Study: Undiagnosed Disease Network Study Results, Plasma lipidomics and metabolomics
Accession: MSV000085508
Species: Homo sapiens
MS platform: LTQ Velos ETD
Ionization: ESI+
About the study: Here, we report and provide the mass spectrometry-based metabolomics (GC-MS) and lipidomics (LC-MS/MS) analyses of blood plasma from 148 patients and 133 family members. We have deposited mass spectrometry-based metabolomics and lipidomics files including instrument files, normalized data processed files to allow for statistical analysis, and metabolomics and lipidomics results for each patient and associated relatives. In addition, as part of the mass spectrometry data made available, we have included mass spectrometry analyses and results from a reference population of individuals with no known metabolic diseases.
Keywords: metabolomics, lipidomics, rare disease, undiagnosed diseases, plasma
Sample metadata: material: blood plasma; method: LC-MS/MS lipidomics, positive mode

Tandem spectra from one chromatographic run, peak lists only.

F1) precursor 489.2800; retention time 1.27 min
mass/charge & RelativeIntensity % \\
285.247 & 11 \\
328.963 & 11 \\
359.255 & 15 \\
385.063 & 16 \\
391.124 & 15 \\
401.185 & 23 \\
412.322 & 11 \\
425.340 & 12 \\
427.267 & 11 \\
429.199 & 24 \\
431.116 & 15 \\
443.440 & 10 \\
453.378 & 12 \\
454.310 & 20 \\
471.280 & 100 \\
472.215 & 83 \\
480.741 & 74 \\
489.284 & 72 \\

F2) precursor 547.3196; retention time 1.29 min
mass/charge & RelativeIntensity % \\
229.108 & 10 \\
329.214 & 8 \\
343.329 & 8 \\
377.175 & 11 \\
417.321 & 40 \\
427.309 & 9 \\
449.143 & 15 \\
459.351 & 22 \\
473.424 & 9 \\
484.351 & 11 \\
487.259 & 24 \\
489.319 & 30 \\
503.321 & 14 \\
511.383 & 10 \\
512.426 & 42 \\
528.742 & 64 \\
529.619 & 100 \\
530.366 & 40 \\

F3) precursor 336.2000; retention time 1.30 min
mass/charge & RelativeIntensity % \\
97.093 & 13 \\
101.087 & 8 \\
111.131 & 14 \\
113.091 & 11 \\
115.106 & 12 \\
123.095 & 10 \\
131.086 & 13 \\
155.156 & 9 \\
222.216 & 7 \\
248.010 & 9 \\
269.282 & 8 \\
276.208 & 11 \\
278.225 & 10 \\
300.200 & 19 \\
301.182 & 20 \\
308.211 & 7 \\
318.225 & 100 \\
319.152 & 60 \\

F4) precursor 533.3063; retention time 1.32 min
mass/charge & RelativeIntensity % \\
255.160 & 13 \\
347.237 & 12 \\
403.263 & 30 \\
413.212 & 10 \\
435.095 & 19 \\
445.315 & 20 \\
457.334 & 15 \\
459.262 & 11 \\
471.343 & 11 \\
473.313 & 25 \\
475.312 & 19 \\
489.377 & 11 \\
498.265 & 29 \\
514.338 & 11 \\
515.312 & 100 \\
516.308 & 55 \\
521.868 & 13 \\
524.967 & 62 \\

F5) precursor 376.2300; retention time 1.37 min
mass/charge & RelativeIntensity % \\
97.065 & 12 \\
99.075 & 34 \\
101.075 & 5 \\
109.144 & 6 \\
111.056 & 7 \\
113.047 & 11 \\
115.123 & 7 \\
141.101 & 5 \\
157.042 & 52 \\
169.148 & 13 \\
246.282 & 5 \\
299.100 & 8 \\
301.216 & 6 \\
313.228 & 8 \\
331.249 & 7 \\
341.196 & 47 \\
358.290 & 15 \\
359.198 & 100 \\

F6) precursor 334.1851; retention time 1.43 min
mass/charge & RelativeIntensity % \\
99.083 & 21 \\
101.046 & 34 \\
109.043 & 13 \\
111.049 & 11 \\
113.094 & 18 \\
115.142 & 21 \\
131.077 & 10 \\
149.055 & 21 \\
153.030 & 11 \\
157.011 & 26 \\
167.047 & 16 \\
169.039 & 17 \\
171.123 & 34 \\
181.162 & 10 \\
243.184 & 11 \\
299.141 & 30 \\
316.227 & 62 \\
317.120 & 100 \\

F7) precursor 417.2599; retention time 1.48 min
mass/charge & RelativeIntensity % \\
97.042 & 7 \\
99.119 & 10 \\
113.092 & 4 \\
123.073 & 9 \\
139.057 & 5 \\
141.139 & 4 \\
157.018 & 11 \\
165.123 & 4 \\
169.077 & 6 \\
288.243 & 6 \\
337.152 & 5 \\
341.202 & 13 \\
355.195 & 11 \\
358.273 & 6 \\
373.288 & 10 \\
383.297 & 25 \\
400.418 & 21 \\
401.236 & 100 \\

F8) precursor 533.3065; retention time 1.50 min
mass/charge & RelativeIntensity % \\
327.269 & 13 \\
359.213 & 10 \\
360.202 & 10 \\
375.260 & 10 \\
403.327 & 32 \\
435.279 & 14 \\
445.405 & 11 \\
469.422 & 11 \\
471.485 & 12 \\
473.375 & 21 \\
475.275 & 23 \\
487.528 & 12 \\
489.426 & 15 \\
498.460 & 22 \\
515.419 & 100 \\
516.433 & 52 \\
522.161 & 19 \\
524.768 & 74 \\

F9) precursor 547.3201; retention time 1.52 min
mass/charge & RelativeIntensity % \\
357.205 & 13 \\
361.103 & 13 \\
415.340 & 16 \\
417.217 & 55 \\
443.292 & 13 \\
447.275 & 13 \\
449.038 & 27 \\
459.239 & 26 \\
487.247 & 31 \\
489.319 & 30 \\
501.352 & 21 \\
503.192 & 21 \\
511.398 & 22 \\
512.338 & 46 \\
528.787 & 77 \\
529.460 & 100 \\
530.341 & 70 \\
547.321 & 71 \\

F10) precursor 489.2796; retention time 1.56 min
mass/charge & RelativeIntensity % \\
316.228 & 10 \\
359.268 & 13 \\
384.843 & 8 \\
389.451 & 11 \\
391.163 & 13 \\
401.276 & 16 \\
412.217 & 9 \\
426.350 & 12 \\
427.210 & 9 \\
429.308 & 21 \\
431.282 & 14 \\
443.364 & 12 \\
445.299 & 12 \\
453.334 & 12 \\
454.338 & 19 \\
471.187 & 100 \\
472.216 & 76 \\
480.905 & 60 \\

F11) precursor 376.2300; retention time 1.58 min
mass/charge & RelativeIntensity % \\
97.066 & 17 \\
99.132 & 42 \\
111.064 & 8 \\
113.115 & 8 \\
123.161 & 7 \\
125.110 & 6 \\
141.146 & 7 \\
157.064 & 59 \\
169.043 & 12 \\
246.178 & 6 \\
299.212 & 10 \\
313.329 & 9 \\
316.081 & 7 \\
331.281 & 10 \\
341.207 & 46 \\
357.341 & 7 \\
358.356 & 33 \\
359.181 & 100 \\

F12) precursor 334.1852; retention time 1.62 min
mass/charge & RelativeIntensity % \\
95.128 & 9 \\
97.109 & 38 \\
109.136 & 10 \\
113.077 & 18 \\
115.123 & 28 \\
137.089 & 7 \\
149.194 & 13 \\
157.056 & 35 \\
167.152 & 13 \\
171.137 & 20 \\
203.113 & 7 \\
204.199 & 12 \\
215.180 & 9 \\
274.266 & 16 \\
298.237 & 9 \\
299.253 & 16 \\
316.234 & 50 \\
317.215 & 100 \\

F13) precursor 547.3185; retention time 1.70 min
mass/charge & RelativeIntensity % \\
229.165 & 12 \\
342.990 & 13 \\
403.371 & 12 \\
417.254 & 45 \\
427.199 & 17 \\
447.263 & 11 \\
449.085 & 34 \\
459.229 & 18 \\
473.320 & 16 \\
487.222 & 37 \\
489.267 & 28 \\
494.313 & 11 \\
501.298 & 16 \\
503.305 & 19 \\
512.348 & 36 \\
528.776 & 71 \\
529.478 & 100 \\
530.312 & 60 \\

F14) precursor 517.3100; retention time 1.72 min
mass/charge & RelativeIntensity % \\
255.155 & 13 \\
271.249 & 13 \\
300.280 & 13 \\
311.292 & 17 \\
327.315 & 15 \\
385.198 & 15 \\
387.280 & 38 \\
397.149 & 14 \\
419.182 & 21 \\
429.292 & 16 \\
454.307 & 13 \\
457.196 & 24 \\
459.419 & 37 \\
473.472 & 18 \\
481.390 & 13 \\
482.376 & 29 \\
499.215 & 100 \\
500.316 & 77 \\

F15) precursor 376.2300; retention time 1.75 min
mass/charge & RelativeIntensity % \\
97.058 & 12 \\
99.037 & 38 \\
111.068 & 7 \\
113.114 & 11 \\
115.013 & 9 \\
157.031 & 55 \\
169.087 & 7 \\
171.094 & 7 \\
246.249 & 6 \\
299.162 & 5 \\
301.155 & 7 \\
313.304 & 9 \\
316.255 & 6 \\
331.167 & 5 \\
341.168 & 36 \\
358.405 & 22 \\
359.180 & 100 \\
376.234 & 10 \\

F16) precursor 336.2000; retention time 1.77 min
mass/charge & RelativeIntensity % \\
99.075 & 6 \\
113.144 & 6 \\
115.145 & 11 \\
157.066 & 6 \\
204.208 & 7 \\
222.192 & 9 \\
248.245 & 7 \\
261.237 & 6 \\
272.957 & 9 \\
276.213 & 10 \\
278.264 & 8 \\
290.350 & 7 \\
300.255 & 6 \\
301.196 & 14 \\
308.348 & 7 \\
317.185 & 6 \\
318.230 & 100 \\
319.253 & 36 \\

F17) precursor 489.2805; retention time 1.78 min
mass/charge & RelativeIntensity % \\
123.115 & 7 \\
255.169 & 7 \\
283.136 & 7 \\
317.206 & 7 \\
359.137 & 16 \\
369.238 & 11 \\
401.334 & 10 \\
412.266 & 10 \\
415.175 & 6 \\
429.393 & 10 \\
431.310 & 8 \\
444.252 & 7 \\
445.307 & 17 \\
453.350 & 12 \\
454.315 & 20 \\
471.217 & 100 \\
472.278 & 59 \\
480.877 & 44 \\

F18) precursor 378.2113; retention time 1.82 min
mass/charge & RelativeIntensity % \\
97.095 & 60 \\
99.058 & 59 \\
113.114 & 37 \\
115.064 & 38 \\
123.137 & 30 \\
139.106 & 12 \\
141.177 & 37 \\
157.108 & 60 \\
159.147 & 17 \\
165.189 & 13 \\
231.264 & 11 \\
248.196 & 41 \\
311.323 & 15 \\
318.231 & 13 \\
343.189 & 32 \\
359.272 & 12 \\
360.323 & 100 \\
361.335 & 76 \\

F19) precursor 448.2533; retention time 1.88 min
mass/charge & RelativeIntensity % \\
97.044 & 14 \\
99.023 & 18 \\
109.079 & 14 \\
111.119 & 13 \\
113.072 & 13 \\
115.062 & 22 \\
123.020 & 16 \\
141.013 & 12 \\
157.113 & 19 \\
169.099 & 32 \\
204.101 & 11 \\
318.194 & 46 \\
371.196 & 12 \\
385.288 & 11 \\
403.304 & 13 \\
413.141 & 45 \\
430.432 & 31 \\
431.230 & 100 \\

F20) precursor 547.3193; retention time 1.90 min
mass/charge & RelativeIntensity % \\
415.313 & 10 \\
417.181 & 45 \\
427.049 & 15 \\
433.214 & 10 \\
449.089 & 22 \\
459.377 & 14 \\
470.378 & 16 \\
472.291 & 11 \\
473.302 & 11 \\
483.265 & 10 \\
487.099 & 32 \\
489.248 & 16 \\
501.272 & 13 \\
503.318 & 23 \\
512.322 & 41 \\
528.676 & 51 \\
529.436 & 100 \\
530.309 & 54 \\

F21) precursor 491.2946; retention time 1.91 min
mass/charge & RelativeIntensity % \\
99.109 & 13 \\
111.033 & 17 \\
113.116 & 17 \\
123.064 & 29 \\
141.095 & 12 \\
157.092 & 22 \\
169.120 & 12 \\
248.215 & 13 \\
362.189 & 53 \\
404.286 & 12 \\
429.177 & 15 \\
432.233 & 36 \\
456.487 & 10 \\
457.220 & 44 \\
473.393 & 35 \\
474.426 & 100 \\
475.221 & 85 \\
491.293 & 94 \\

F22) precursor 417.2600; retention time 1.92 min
mass/charge & RelativeIntensity % \\
99.128 & 5 \\
122.995 & 6 \\
283.072 & 5 \\
297.251 & 10 \\
319.012 & 9 \\
329.206 & 24 \\
335.025 & 5 \\
354.250 & 8 \\
357.199 & 15 \\
359.219 & 7 \\
371.213 & 18 \\
372.177 & 8 \\
373.226 & 11 \\
375.197 & 7 \\
381.155 & 16 \\
382.258 & 14 \\
399.214 & 100 \\
400.210 & 69 \\

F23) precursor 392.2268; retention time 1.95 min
mass/charge & RelativeIntensity % \\
97.099 & 19 \\
99.068 & 23 \\
111.046 & 9 \\
113.024 & 26 \\
115.091 & 10 \\
123.103 & 13 \\
127.113 & 9 \\
149.093 & 13 \\
150.094 & 8 \\
157.083 & 35 \\
262.169 & 10 \\
329.283 & 12 \\
356.399 & 9 \\
357.206 & 31 \\
373.428 & 19 \\
374.305 & 64 \\
375.210 & 100 \\
392.233 & 22 \\

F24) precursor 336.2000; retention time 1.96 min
mass/charge & RelativeIntensity % \\
95.063 & 6 \\
97.104 & 10 \\
99.125 & 7 \\
113.089 & 9 \\
115.075 & 7 \\
157.080 & 6 \\
164.115 & 6 \\
179.146 & 4 \\
204.158 & 7 \\
222.153 & 8 \\
276.225 & 5 \\
278.204 & 12 \\
285.141 & 7 \\
291.250 & 5 \\
300.357 & 9 \\
301.279 & 9 \\
318.186 & 100 \\
319.196 & 31 \\

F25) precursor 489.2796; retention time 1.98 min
mass/charge & RelativeIntensity % \\
357.119 & 8 \\
359.255 & 16 \\
369.257 & 7 \\
385.345 & 9 \\
401.149 & 12 \\
413.309 & 9 \\
425.335 & 8 \\
427.284 & 8 \\
429.339 & 20 \\
431.223 & 10 \\
443.416 & 12 \\
445.286 & 11 \\
454.297 & 20 \\
470.686 & 16 \\
471.343 & 100 \\
472.352 & 69 \\
477.960 & 10 \\
480.841 & 46 \\

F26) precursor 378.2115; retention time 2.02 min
mass/charge & RelativeIntensity % \\
95.050 & 23 \\
97.096 & 64 \\
99.068 & 89 \\
101.081 & 56 \\
111.145 & 19 \\
113.030 & 43 \\
115.100 & 59 \\
123.119 & 41 \\
125.147 & 24 \\
141.101 & 35 \\
157.055 & 57 \\
169.067 & 16 \\
231.154 & 21 \\
248.216 & 22 \\
318.210 & 18 \\
343.268 & 62 \\
360.356 & 100 \\
361.292 & 90 \\

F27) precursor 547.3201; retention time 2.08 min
mass/charge & RelativeIntensity % \\
255.098 & 11 \\
359.297 & 12 \\
361.282 & 11 \\
417.241 & 39 \\
427.322 & 12 \\
449.133 & 17 \\
459.269 & 17 \\
470.373 & 13 \\
487.291 & 30 \\
489.350 & 25 \\
503.302 & 16 \\
511.210 & 18 \\
512.268 & 33 \\
515.520 & 14 \\
528.772 & 75 \\
529.462 & 100 \\
530.382 & 59 \\
547.322 & 79 \\

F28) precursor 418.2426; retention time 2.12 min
mass/charge & RelativeIntensity % \\
99.135 & 7 \\
109.095 & 6 \\
123.089 & 6 \\
275.252 & 17 \\
289.308 & 8 \\
293.230 & 7 \\
319.248 & 7 \\
331.327 & 11 \\
342.288 & 7 \\
343.247 & 6 \\
359.188 & 16 \\
361.161 & 12 \\
373.280 & 15 \\
375.287 & 6 \\
383.300 & 14 \\
384.204 & 13 \\
401.230 & 100 \\
402.224 & 43 \\

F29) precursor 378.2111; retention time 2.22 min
mass/charge & RelativeIntensity % \\
97.110 & 43 \\
99.034 & 64 \\
109.053 & 22 \\
113.046 & 24 \\
115.107 & 34 \\
123.058 & 30 \\
141.095 & 36 \\
142.139 & 13 \\
153.076 & 12 \\
157.141 & 40 \\
159.097 & 13 \\
248.171 & 35 \\
316.706 & 13 \\
318.041 & 21 \\
343.277 & 27 \\
354.945 & 27 \\
360.106 & 88 \\
361.240 & 100 \\

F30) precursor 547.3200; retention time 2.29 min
mass/charge & RelativeIntensity % \\
133.063 & 10 \\
177.070 & 10 \\
415.264 & 12 \\
417.249 & 34 \\
459.198 & 27 \\
473.306 & 10 \\
487.308 & 12 \\
489.333 & 13 \\
501.372 & 11 \\
503.375 & 18 \\
511.234 & 16 \\
512.291 & 27 \\
515.266 & 11 \\
528.629 & 35 \\
529.402 & 100 \\
530.297 & 56 \\
538.778 & 16 \\
547.318 & 64 \\

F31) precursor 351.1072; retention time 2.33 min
mass/charge & RelativeIntensity % \\
99.044 & 50 \\
99.905 & 28 \\
123.041 & 44 \\
123.081 & 100 \\
123.117 & 44 \\
137.096 & 67 \\
155.048 & 43 \\
171.120 & 66 \\
179.107 & 51 \\
187.927 & 28 \\
270.885 & 32 \\
291.154 & 53 \\
305.212 & 31 \\
306.760 & 36 \\
314.092 & 37 \\
315.186 & 38 \\
333.210 & 32 \\
333.254 & 30 \\

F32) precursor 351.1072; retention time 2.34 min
mass/charge & RelativeIntensity % \\
123.107 & 11 \\
139.172 & 4 \\
207.133 & 7 \\
225.136 & 4 \\
237.138 & 8 \\
249.206 & 6 \\
263.297 & 5 \\
273.228 & 16 \\
289.326 & 12 \\
291.241 & 13 \\
293.104 & 15 \\
305.240 & 15 \\
315.212 & 15 \\
319.139 & 7 \\
323.299 & 5 \\
332.375 & 7 \\
333.228 & 100 \\
334.252 & 5 \\

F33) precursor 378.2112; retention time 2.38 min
mass/charge & RelativeIntensity % \\
95.103 & 18 \\
97.126 & 39 \\
99.079 & 62 \\
101.044 & 25 \\
111.096 & 26 \\
113.053 & 40 \\
115.102 & 47 \\
123.144 & 30 \\
139.095 & 15 \\
141.154 & 23 \\
155.155 & 19 \\
157.068 & 37 \\
248.133 & 40 \\
343.238 & 18 \\
359.229 & 25 \\
360.289 & 100 \\
361.110 & 90 \\
369.411 & 27 \\

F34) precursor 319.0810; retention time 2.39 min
mass/charge & RelativeIntensity % \\
99.065 & 14 \\
109.128 & 6 \\
149.094 & 6 \\
157.037 & 15 \\
158.171 & 6 \\
167.103 & 5 \\
169.180 & 8 \\
179.103 & 6 \\
221.032 & 5 \\
243.165 & 7 \\
259.283 & 7 \\
273.150 & 21 \\
275.164 & 9 \\
277.177 & 8 \\
283.177 & 10 \\
300.251 & 5 \\
301.219 & 100 \\
302.120 & 62 \\

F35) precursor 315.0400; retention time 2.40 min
mass/charge & RelativeIntensity % \\
169.090 & 2 \\
185.061 & 2 \\
187.204 & 7 \\
201.227 & 2 \\
219.067 & 10 \\
227.244 & 3 \\
251.289 & 4 \\
255.159 & 12 \\
257.252 & 3 \\
268.269 & 3 \\
269.186 & 22 \\
273.237 & 4 \\
279.268 & 8 \\
283.031 & 96 \\
287.183 & 41 \\
297.176 & 100 \\
298.197 & 10 \\
300.248 & 4 \\

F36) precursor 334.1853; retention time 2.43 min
mass/charge & RelativeIntensity % \\
99.110 & 25 \\
101.040 & 26 \\
113.125 & 19 \\
115.063 & 25 \\
121.102 & 9 \\
123.054 & 8 \\
127.130 & 11 \\
149.119 & 10 \\
157.152 & 19 \\
167.140 & 9 \\
169.199 & 26 \\
171.132 & 21 \\
204.255 & 11 \\
274.255 & 13 \\
299.147 & 19 \\
302.107 & 25 \\
316.235 & 73 \\
317.210 & 100 \\

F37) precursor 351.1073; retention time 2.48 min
mass/charge & RelativeIntensity % \\
93.859 & 11 \\
97.005 & 21 \\
120.986 & 12 \\
123.041 & 20 \\
123.080 & 29 \\
123.116 & 15 \\
124.968 & 11 \\
127.016 & 27 \\
138.075 & 12 \\
155.047 & 100 \\
171.120 & 48 \\
188.140 & 11 \\
197.058 & 41 \\
227.067 & 26 \\
237.107 & 21 \\
255.098 & 27 \\
273.111 & 21 \\
333.240 & 14 \\

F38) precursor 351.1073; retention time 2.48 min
mass/charge & RelativeIntensity % \\
172.173 & 6 \\
197.066 & 7 \\
211.202 & 8 \\
218.208 & 6 \\
219.192 & 8 \\
255.137 & 7 \\
263.243 & 6 \\
273.134 & 34 \\
277.307 & 7 \\
289.350 & 6 \\
291.180 & 9 \\
293.163 & 10 \\
301.129 & 8 \\
305.184 & 17 \\
315.209 & 18 \\
319.045 & 31 \\
333.268 & 100 \\
334.318 & 6 \\

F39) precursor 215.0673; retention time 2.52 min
mass/charge & RelativeIntensity % \\
71.085 & 8 \\
83.089 & 22 \\
97.043 & 11 \\
101.076 & 24 \\
119.035 & 100 \\
137.137 & 4 \\
165.039 & 10 \\
183.006 & 3 \\
185.130 & 3 \\
197.189 & 5 \\

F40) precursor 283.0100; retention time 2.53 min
mass/charge & RelativeIntensity % \\
89.079 & 63 \\
123.136 & 5 \\
133.080 & 96 \\
151.168 & 2 \\
165.096 & 3 \\
169.150 & 3 \\
177.111 & 100 \\
195.122 & 19 \\
209.074 & 3 \\
221.146 & 12 \\
223.133 & 7 \\
225.085 & 5 \\
237.166 & 7 \\
239.194 & 16 \\
240.967 & 3 \\
247.288 & 3 \\
264.257 & 3 \\
265.183 & 42 \\

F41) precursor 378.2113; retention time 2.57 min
mass/charge & RelativeIntensity % \\
99.098 & 59 \\
101.090 & 27 \\
109.118 & 20 \\
111.061 & 28 \\
113.074 & 40 \\
115.066 & 53 \\
117.031 & 18 \\
123.164 & 42 \\
137.112 & 23 \\
157.127 & 74 \\
248.163 & 38 \\
289.279 & 41 \\
318.172 & 31 \\
319.181 & 25 \\
343.150 & 29 \\
346.081 & 36 \\
360.281 & 100 \\
361.265 & 71 \\

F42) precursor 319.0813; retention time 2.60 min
mass/charge & RelativeIntensity % \\
97.074 & 13 \\
135.137 & 8 \\
147.069 & 13 \\
158.144 & 14 \\
163.116 & 10 \\
181.055 & 9 \\
219.157 & 11 \\
231.203 & 13 \\
247.201 & 10 \\
259.204 & 50 \\
261.244 & 19 \\
273.204 & 25 \\
277.179 & 11 \\
283.307 & 15 \\
287.217 & 12 \\
291.202 & 13 \\
301.224 & 100 \\
302.172 & 48 \\

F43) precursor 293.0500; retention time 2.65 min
mass/charge & RelativeIntensity % \\
123.021 & 8 \\
129.017 & 16 \\
164.966 & 4 \\
177.170 & 6 \\
179.084 & 4 \\
197.066 & 45 \\
205.144 & 15 \\
211.032 & 5 \\
215.048 & 100 \\
233.097 & 19 \\
235.145 & 9 \\
242.999 & 15 \\
247.159 & 3 \\
251.107 & 4 \\
257.081 & 5 \\
261.057 & 80 \\
274.154 & 4 \\
275.089 & 78 \\

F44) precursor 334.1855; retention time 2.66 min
mass/charge & RelativeIntensity % \\
101.103 & 24 \\
109.142 & 15 \\
113.134 & 16 \\
115.139 & 24 \\
123.106 & 15 \\
149.052 & 12 \\
157.178 & 17 \\
169.055 & 21 \\
171.185 & 15 \\
215.199 & 12 \\
252.199 & 14 \\
257.167 & 12 \\
274.065 & 17 \\
299.205 & 12 \\
301.345 & 13 \\
302.245 & 34 \\
316.214 & 51 \\
317.130 & 100 \\

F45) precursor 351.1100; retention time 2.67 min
mass/charge & RelativeIntensity % \\
104.992 & 41 \\
123.041 & 100 \\
137.057 & 23 \\
155.047 & 32 \\
177.089 & 16 \\
186.912 & 78 \\
186.995 & 53 \\
187.033 & 16 \\
193.084 & 26 \\
237.110 & 95 \\
249.147 & 22 \\
255.098 & 18 \\
263.125 & 21 \\
268.915 & 53 \\
273.109 & 24 \\
291.120 & 58 \\
291.156 & 41 \\
293.137 & 25 \\

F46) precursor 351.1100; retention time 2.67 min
mass/charge & RelativeIntensity % \\
123.000 & 33 \\
165.191 & 17 \\
179.078 & 16 \\
193.078 & 18 \\
223.155 & 14 \\
235.140 & 14 \\
237.145 & 53 \\
249.163 & 26 \\
251.168 & 29 \\
263.084 & 41 \\
269.010 & 69 \\
273.147 & 30 \\
277.220 & 19 \\
291.112 & 100 \\
293.127 & 41 \\
305.168 & 23 \\
319.206 & 41 \\
333.213 & 96 \\

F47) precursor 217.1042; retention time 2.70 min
mass/charge & RelativeIntensity % \\
103.976 & 5 \\
109.045 & 5 \\
111.152 & 4 \\
125.125 & 4 \\
133.038 & 6 \\
141.182 & 4 \\
149.149 & 9 \\
157.024 & 22 \\
158.138 & 19 \\
171.116 & 42 \\
173.098 & 100 \\
175.115 & 38 \\
176.055 & 12 \\
183.193 & 7 \\
189.245 & 24 \\
199.082 & 84 \\
200.122 & 14 \\
202.187 & 3 \\

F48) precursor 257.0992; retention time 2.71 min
mass/charge & RelativeIntensity % \\
117.038 & 14 \\
123.071 & 7 \\
159.145 & 42 \\
167.117 & 9 \\
169.138 & 9 \\
171.188 & 7 \\
174.994 & 38 \\
183.176 & 7 \\
197.204 & 14 \\
199.108 & 10 \\
200.841 & 7 \\
211.223 & 30 \\
213.065 & 15 \\
215.191 & 10 \\
225.177 & 12 \\
229.190 & 8 \\
239.148 & 100 \\
240.082 & 10 \\

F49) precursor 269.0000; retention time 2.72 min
mass/charge & RelativeIntensity % \\
104.992 & 100 \\
123.041 & 3 \\
181.083 & 8 \\
186.912 & 12 \\
186.995 & 28 \\

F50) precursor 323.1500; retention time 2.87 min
mass/charge & RelativeIntensity % \\
123.076 & 11 \\
137.087 & 7 \\
179.160 & 7 \\
193.153 & 11 \\
207.240 & 5 \\
209.178 & 31 \\
223.075 & 14 \\
235.253 & 17 \\
249.164 & 5 \\
261.171 & 6 \\
263.129 & 39 \\
265.266 & 18 \\
277.243 & 19 \\
281.200 & 6 \\
287.180 & 11 \\
295.286 & 5 \\
304.267 & 6 \\
305.212 & 100 \\

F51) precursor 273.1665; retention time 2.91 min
mass/charge & RelativeIntensity % \\
123.161 & 6 \\
153.176 & 7 \\
155.153 & 5 \\
169.151 & 8 \\
197.236 & 7 \\
201.205 & 6 \\
209.195 & 8 \\
213.148 & 21 \\
215.262 & 14 \\
217.230 & 9 \\
227.166 & 25 \\
229.275 & 14 \\
231.241 & 25 \\
237.241 & 13 \\
241.226 & 7 \\
245.253 & 12 \\
255.161 & 100 \\
256.213 & 50 \\

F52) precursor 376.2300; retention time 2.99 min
mass/charge & RelativeIntensity % \\
97.080 & 16 \\
99.071 & 44 \\
109.141 & 5 \\
111.088 & 8 \\
113.022 & 11 \\
115.072 & 8 \\
123.092 & 9 \\
125.109 & 6 \\
155.179 & 6 \\
157.112 & 57 \\
169.084 & 12 \\
299.161 & 10 \\
313.271 & 7 \\
331.246 & 6 \\
341.207 & 51 \\
357.287 & 7 \\
358.429 & 32 \\
359.223 & 100 \\

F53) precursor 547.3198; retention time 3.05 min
mass/charge & RelativeIntensity % \\
285.179 & 10 \\
341.265 & 10 \\
357.204 & 14 \\
373.191 & 11 \\
417.271 & 36 \\
427.287 & 10 \\
459.188 & 20 \\
487.291 & 19 \\
489.360 & 26 \\
501.321 & 13 \\
503.399 & 10 \\
511.316 & 11 \\
512.321 & 24 \\
515.348 & 18 \\
528.530 & 26 \\
529.358 & 100 \\
530.349 & 61 \\
547.321 & 87 \\

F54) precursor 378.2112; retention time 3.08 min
mass/charge & RelativeIntensity % \\
95.115 & 16 \\
97.049 & 44 \\
99.046 & 63 \\
109.046 & 20 \\
111.080 & 18 \\
113.108 & 35 \\
123.140 & 32 \\
137.087 & 17 \\
141.171 & 29 \\
142.173 & 11 \\
157.102 & 39 \\
248.224 & 41 \\
315.214 & 11 \\
318.362 & 11 \\
342.295 & 13 \\
343.229 & 14 \\
360.203 & 69 \\
361.210 & 100 \\

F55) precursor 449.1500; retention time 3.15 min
mass/charge & RelativeIntensity % \\
97.064 & 3 \\
115.075 & 3 \\
123.080 & 2 \\
169.086 & 3 \\
260.993 & 6 \\
337.023 & 34 \\
393.085 & 100 \\

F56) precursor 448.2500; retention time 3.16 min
mass/charge & RelativeIntensity % \\
97.125 & 11 \\
99.036 & 15 \\
109.069 & 14 \\
113.049 & 11 \\
115.068 & 16 \\
123.121 & 14 \\
141.112 & 13 \\
157.183 & 16 \\
169.064 & 27 \\
204.095 & 8 \\
318.272 & 31 \\
371.188 & 19 \\
381.360 & 9 \\
385.276 & 9 \\
403.085 & 10 \\
413.199 & 34 \\
430.384 & 39 \\
431.209 & 100 \\

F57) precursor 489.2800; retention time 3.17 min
mass/charge & RelativeIntensity % \\
299.186 & 10 \\
359.219 & 24 \\
389.188 & 10 \\
401.289 & 14 \\
412.424 & 10 \\
426.332 & 14 \\
427.295 & 10 \\
429.135 & 14 \\
431.391 & 12 \\
443.298 & 17 \\
444.323 & 10 \\
445.183 & 15 \\
453.311 & 15 \\
454.355 & 18 \\
471.316 & 100 \\
472.289 & 66 \\
478.126 & 10 \\
480.926 & 52 \\

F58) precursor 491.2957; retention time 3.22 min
mass/charge & RelativeIntensity % \\
111.084 & 11 \\
113.138 & 14 \\
123.119 & 22 \\
153.136 & 8 \\
157.143 & 11 \\
169.196 & 7 \\
362.249 & 44 \\
404.389 & 7 \\
415.369 & 14 \\
429.342 & 11 \\
432.309 & 26 \\
441.368 & 7 \\
447.381 & 10 \\
456.521 & 9 \\
457.327 & 28 \\
473.380 & 30 \\
474.431 & 100 \\
475.300 & 71 \\

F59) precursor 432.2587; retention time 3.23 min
mass/charge & RelativeIntensity % \\
123.145 & 7 \\
305.281 & 6 \\
321.080 & 13 \\
323.079 & 9 \\
331.180 & 6 \\
333.309 & 6 \\
345.221 & 9 \\
373.166 & 18 \\
375.321 & 13 \\
377.004 & 6 \\
382.240 & 7 \\
387.317 & 7 \\
388.262 & 10 \\
389.358 & 6 \\
397.177 & 16 \\
398.192 & 15 \\
415.265 & 70 \\
416.214 & 100 \\

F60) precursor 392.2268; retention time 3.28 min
mass/charge & RelativeIntensity % \\
97.116 & 24 \\
99.031 & 29 \\
113.045 & 38 \\
115.142 & 15 \\
123.166 & 11 \\
127.084 & 12 \\
149.048 & 10 \\
157.117 & 28 \\
169.153 & 9 \\
171.006 & 11 \\
262.196 & 12 \\
315.123 & 10 \\
332.132 & 21 \\
356.349 & 10 \\
357.184 & 43 \\
373.305 & 19 \\
374.287 & 74 \\
375.207 & 100 \\

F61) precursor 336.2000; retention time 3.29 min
mass/charge & RelativeIntensity % \\
99.058 & 12 \\
101.113 & 9 \\
113.124 & 10 \\
123.077 & 14 \\
131.060 & 7 \\
138.160 & 6 \\
222.078 & 8 \\
262.231 & 8 \\
276.215 & 11 \\
277.175 & 8 \\
278.225 & 11 \\
290.057 & 10 \\
294.146 & 6 \\
300.342 & 16 \\
301.218 & 9 \\
318.153 & 100 \\
319.199 & 41 \\
336.196 & 62 \\

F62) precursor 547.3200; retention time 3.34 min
mass/charge & RelativeIntensity % \\
181.198 & 8 \\
227.115 & 12 \\
228.159 & 10 \\
341.277 & 9 \\
417.230 & 45 \\
418.227 & 9 \\
449.204 & 10 \\
459.211 & 12 \\
471.337 & 8 \\
487.230 & 28 \\
489.373 & 14 \\
503.377 & 12 \\
511.350 & 11 \\
512.263 & 18 \\
515.357 & 10 \\
528.488 & 29 \\
529.398 & 100 \\
530.342 & 70 \\

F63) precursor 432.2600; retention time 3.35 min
mass/charge & RelativeIntensity % \\
97.115 & 3 \\
99.037 & 4 \\
111.091 & 3 \\
113.020 & 6 \\
123.061 & 4 \\
153.053 & 4 \\
157.098 & 4 \\
171.066 & 4 \\
226.990 & 4 \\
302.176 & 5 \\
355.221 & 4 \\
369.227 & 5 \\
381.248 & 5 \\
387.273 & 13 \\
397.274 & 14 \\
413.443 & 3 \\
414.391 & 13 \\
415.209 & 100 \\

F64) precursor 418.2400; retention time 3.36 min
mass/charge & RelativeIntensity % \\
97.097 & 5 \\
99.071 & 10 \\
113.134 & 6 \\
122.998 & 6 \\
139.055 & 4 \\
153.157 & 5 \\
157.131 & 10 \\
169.118 & 6 \\
271.217 & 3 \\
341.129 & 14 \\
355.155 & 9 \\
358.266 & 5 \\
367.290 & 4 \\
373.312 & 10 \\
383.297 & 24 \\
399.436 & 5 \\
400.386 & 28 \\
401.195 & 100 \\

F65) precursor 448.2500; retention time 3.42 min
mass/charge & RelativeIntensity % \\
97.091 & 14 \\
99.014 & 15 \\
109.023 & 15 \\
111.070 & 11 \\
113.008 & 16 \\
115.100 & 15 \\
123.079 & 14 \\
141.149 & 19 \\
157.077 & 16 \\
169.079 & 31 \\
318.214 & 33 \\
371.127 & 13 \\
385.208 & 13 \\
403.291 & 12 \\
413.276 & 33 \\
429.358 & 20 \\
430.296 & 41 \\
431.218 & 100 \\

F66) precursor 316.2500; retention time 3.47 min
mass/charge & RelativeIntensity % \\
85.035 & 21 \\
155.141 & 8 \\
239.132 & 6 \\
253.248 & 2 \\
257.172 & 100 \\
271.211 & 2 \\
281.211 & 5 \\
298.269 & 7 \\
299.171 & 37 \\

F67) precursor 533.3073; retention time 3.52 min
mass/charge & RelativeIntensity % \\
123.112 & 12 \\
255.145 & 9 \\
317.192 & 11 \\
343.274 & 10 \\
391.269 & 9 \\
403.313 & 34 \\
419.242 & 15 \\
435.069 & 13 \\
473.227 & 30 \\
475.295 & 21 \\
489.373 & 10 \\
497.323 & 16 \\
498.332 & 28 \\
514.653 & 22 \\
515.352 & 100 \\
516.313 & 57 \\
521.876 & 13 \\
524.756 & 64 \\

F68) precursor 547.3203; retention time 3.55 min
mass/charge & RelativeIntensity % \\
357.281 & 8 \\
417.293 & 47 \\
418.221 & 8 \\
443.262 & 7 \\
449.312 & 11 \\
459.339 & 9 \\
471.338 & 7 \\
473.327 & 10 \\
484.320 & 6 \\
487.268 & 23 \\
489.400 & 15 \\
503.449 & 9 \\
511.141 & 9 \\
512.292 & 17 \\
515.379 & 8 \\
528.547 & 22 \\
529.385 & 100 \\
530.354 & 59 \\

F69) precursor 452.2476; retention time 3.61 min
mass/charge & RelativeIntensity % \\
99.057 & 17 \\
111.119 & 11 \\
113.024 & 19 \\
115.063 & 9 \\
123.067 & 14 \\
157.015 & 12 \\
322.202 & 8 \\
337.276 & 9 \\
387.222 & 12 \\
388.209 & 42 \\
391.331 & 9 \\
392.240 & 12 \\
394.258 & 9 \\
395.140 & 32 \\
396.146 & 66 \\
433.332 & 45 \\
434.246 & 100 \\
435.356 & 35 \\

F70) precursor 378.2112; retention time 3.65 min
mass/charge & RelativeIntensity % \\
95.076 & 12 \\
97.088 & 51 \\
99.058 & 59 \\
101.096 & 28 \\
113.061 & 41 \\
115.117 & 39 \\
123.149 & 24 \\
137.127 & 12 \\
141.158 & 28 \\
155.109 & 9 \\
157.170 & 32 \\
230.964 & 10 \\
248.191 & 33 \\
315.240 & 9 \\
343.284 & 13 \\
359.328 & 29 \\
360.252 & 77 \\
361.189 & 100 \\

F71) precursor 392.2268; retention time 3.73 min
mass/charge & RelativeIntensity % \\
97.043 & 19 \\
99.032 & 28 \\
101.113 & 10 \\
111.126 & 10 \\
113.016 & 26 \\
115.052 & 18 \\
123.088 & 16 \\
125.119 & 9 \\
157.060 & 22 \\
262.116 & 10 \\
329.184 & 11 \\
332.221 & 16 \\
341.239 & 11 \\
356.264 & 12 \\
357.135 & 42 \\
373.323 & 23 \\
374.304 & 77 \\
375.250 & 100 \\

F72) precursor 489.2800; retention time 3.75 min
mass/charge & RelativeIntensity % \\
267.141 & 8 \\
329.290 & 7 \\
345.359 & 6 \\
359.198 & 14 \\
391.275 & 10 \\
399.265 & 6 \\
401.253 & 11 \\
425.380 & 8 \\
429.293 & 21 \\
431.273 & 10 \\
443.361 & 7 \\
445.280 & 8 \\
453.402 & 14 \\
454.283 & 20 \\
470.472 & 17 \\
471.353 & 100 \\
472.344 & 69 \\
480.832 & 50 \\

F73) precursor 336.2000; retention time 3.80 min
mass/charge & RelativeIntensity % \\
97.019 & 6 \\
99.057 & 12 \\
113.132 & 7 \\
115.121 & 8 \\
123.144 & 8 \\
187.024 & 6 \\
222.133 & 10 \\
248.222 & 8 \\
260.280 & 7 \\
269.340 & 6 \\
272.973 & 11 \\
276.130 & 16 \\
278.088 & 9 \\
290.288 & 9 \\
294.345 & 9 \\
301.229 & 7 \\
318.284 & 100 \\
319.252 & 44 \\

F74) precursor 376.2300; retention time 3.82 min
mass/charge & RelativeIntensity % \\
97.095 & 15 \\
99.022 & 39 \\
109.129 & 7 \\
111.029 & 7 \\
113.001 & 13 \\
115.072 & 8 \\
123.112 & 10 \\
141.133 & 8 \\
157.074 & 54 \\
169.129 & 8 \\
246.152 & 6 \\
299.132 & 8 \\
313.184 & 7 \\
331.199 & 6 \\
341.165 & 40 \\
357.342 & 9 \\
358.257 & 26 \\
359.155 & 100 \\
